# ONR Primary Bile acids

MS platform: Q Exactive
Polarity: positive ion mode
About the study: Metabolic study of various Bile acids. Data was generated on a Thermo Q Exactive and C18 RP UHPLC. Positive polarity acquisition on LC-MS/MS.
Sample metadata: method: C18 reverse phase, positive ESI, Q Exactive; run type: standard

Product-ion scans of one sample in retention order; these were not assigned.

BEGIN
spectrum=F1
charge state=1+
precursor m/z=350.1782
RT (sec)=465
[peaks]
70.958 -> 6
72.937 -> 18
85.867 -> 4
90.948 -> 17
103.975 -> 4
124.849 -> 4
151.021 -> 19
187.901 -> 4
215.036 -> 16
265.078 -> 4
270.940 -> 4
305.283 -> 4
307.135 -> 26
309.150 -> 33
320.675 -> 5
325.145 -> 5
327.161 -> 100
328.165 -> 5
END

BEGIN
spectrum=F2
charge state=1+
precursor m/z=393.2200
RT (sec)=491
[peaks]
134.032 -> 6
194.143 -> 6
297.975 -> 7
307.135 -> 13
309.151 -> 16
311.165 -> 12
327.161 -> 28
329.177 -> 100
347.188 -> 68
END

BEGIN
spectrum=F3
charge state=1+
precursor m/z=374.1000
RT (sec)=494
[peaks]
73.047 -> 21
74.047 -> 3
75.044 -> 5
91.057 -> 100
92.057 -> 12
92.061 -> 5
93.037 -> 3
93.054 -> 23
270.976 -> 9
285.008 -> 8
286.009 -> 8
287.007 -> 35
288.007 -> 12
301.059 -> 6
305.017 -> 8
306.018 -> 3
357.068 -> 21
358.068 -> 12
END

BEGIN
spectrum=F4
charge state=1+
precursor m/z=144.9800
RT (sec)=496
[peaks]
62.929 -> 19
103.956 -> 11
121.966 -> 100
144.982 -> 3
END

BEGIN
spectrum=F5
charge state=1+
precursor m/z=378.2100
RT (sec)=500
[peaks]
333.153 -> 8
335.167 -> 47
335.228 -> 8
337.182 -> 94
338.182 -> 7
353.174 -> 10
355.194 -> 100
356.197 -> 9
END

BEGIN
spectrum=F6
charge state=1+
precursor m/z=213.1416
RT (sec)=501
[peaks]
90.903 -> 8
121.957 -> 2
129.048 -> 6
131.930 -> 28
145.042 -> 7
148.944 -> 7
148.969 -> 4
149.940 -> 100
167.951 -> 10
172.956 -> 6
195.131 -> 4
213.142 -> 26
END

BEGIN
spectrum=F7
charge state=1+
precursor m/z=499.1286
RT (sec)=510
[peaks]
55.953 -> 4
98.938 -> 4
121.022 -> 5
272.095 -> 4
304.928 -> 4
356.170 -> 4
396.356 -> 5
499.128 -> 100
END

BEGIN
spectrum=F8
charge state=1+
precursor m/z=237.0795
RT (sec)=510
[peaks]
77.962 -> 3
90.977 -> 7
91.057 -> 7
195.087 -> 8
212.142 -> 4
213.942 -> 4
223.063 -> 20
237.079 -> 100
END

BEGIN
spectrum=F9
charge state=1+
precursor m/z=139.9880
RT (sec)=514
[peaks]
57.935 -> 16
72.937 -> 5
74.097 -> 9
90.948 -> 3
98.961 -> 5
113.964 -> 3
116.972 -> 100
139.988 -> 5
END

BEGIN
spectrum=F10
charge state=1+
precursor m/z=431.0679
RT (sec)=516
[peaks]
73.047 -> 13
80.948 -> 9
88.876 -> 6
91.057 -> 100
344.977 -> 70
END

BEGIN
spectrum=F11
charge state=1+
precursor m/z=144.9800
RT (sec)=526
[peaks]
62.929 -> 18
103.956 -> 11
121.966 -> 100
144.982 -> 3
END

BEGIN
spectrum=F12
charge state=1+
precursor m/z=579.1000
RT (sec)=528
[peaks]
73.047 -> 16
91.057 -> 100
149.045 -> 8
167.055 -> 44
187.776 -> 4
234.144 -> 4
239.095 -> 20
240.097 -> 4
285.010 -> 8
286.008 -> 6
299.061 -> 17
355.070 -> 14
356.070 -> 7
357.071 -> 13
359.031 -> 4
418.998 -> 6
458.965 -> 4
475.001 -> 6
END

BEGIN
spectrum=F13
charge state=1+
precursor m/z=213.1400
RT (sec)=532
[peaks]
83.086 -> 2
88.076 -> 8
90.903 -> 7
121.956 -> 2
129.048 -> 8
131.028 -> 2
131.930 -> 23
145.043 -> 12
148.944 -> 3
148.969 -> 2
149.940 -> 100
167.951 -> 10
170.191 -> 3
172.957 -> 6
195.131 -> 9
197.110 -> 6
213.142 -> 53
END

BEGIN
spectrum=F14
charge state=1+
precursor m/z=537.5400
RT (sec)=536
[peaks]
80.048 -> 5
99.869 -> 6
105.029 -> 6
244.806 -> 7
281.297 -> 12
282.279 -> 100
299.305 -> 29
309.279 -> 8
490.313 -> 7
516.549 -> 7
END

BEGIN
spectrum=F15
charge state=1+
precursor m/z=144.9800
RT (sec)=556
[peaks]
62.929 -> 17
103.956 -> 10
121.966 -> 100
144.982 -> 3
END

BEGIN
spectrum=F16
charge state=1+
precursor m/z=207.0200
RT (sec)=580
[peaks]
115.964 -> 100
116.972 -> 5
133.975 -> 54
142.975 -> 3
156.991 -> 5
165.991 -> 10
184.002 -> 20
END

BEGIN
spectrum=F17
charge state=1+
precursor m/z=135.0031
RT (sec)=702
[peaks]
64.928 -> 100
83.904 -> 3
105.954 -> 7
107.086 -> 5
123.965 -> 65
135.002 -> 4
END

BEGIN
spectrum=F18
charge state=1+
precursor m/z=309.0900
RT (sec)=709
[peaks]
121.966 -> 5
138.993 -> 4
186.993 -> 4
204.019 -> 4
210.009 -> 4
227.035 -> 15
228.019 -> 12
229.015 -> 12
245.046 -> 3
251.035 -> 4
268.062 -> 100
269.066 -> 6
309.088 -> 13
END

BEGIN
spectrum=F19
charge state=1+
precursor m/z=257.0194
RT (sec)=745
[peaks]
65.006 -> 5
68.900 -> 4
81.032 -> 5
84.960 -> 12
107.125 -> 6
111.089 -> 100
145.895 -> 5
189.033 -> 36
208.861 -> 5
249.189 -> 5
251.849 -> 13
252.846 -> 13
257.019 -> 8
END
